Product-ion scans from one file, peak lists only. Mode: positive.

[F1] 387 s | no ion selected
184.1000[100]

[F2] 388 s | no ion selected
184.1000[100]

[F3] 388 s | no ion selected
184.1000[100]

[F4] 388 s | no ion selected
184.1000[100]

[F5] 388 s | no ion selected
346.3000[100]

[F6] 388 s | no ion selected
184.1000[100]

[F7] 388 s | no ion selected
184.1000[100]

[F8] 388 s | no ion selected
184.1000[100]

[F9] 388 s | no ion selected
184.1000[100]

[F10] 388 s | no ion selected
184.1000[100]

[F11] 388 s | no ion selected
346.3000[100]

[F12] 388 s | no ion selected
184.1000[100]

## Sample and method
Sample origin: Mus musculus
Instrument: Agilent 6460 QQQ
Metabolite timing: added before incubation
Treatment: MED1 low-complexity domain with 150 nM RNA
Extract: no heat step
Method: standard dilution 1 in 20
Material: liver metabolite extract with MED1 condensates
Fraction: aqueous
Dataset: Biomolecular condensates create phospholipid-enriched microenvironments (Part 6)
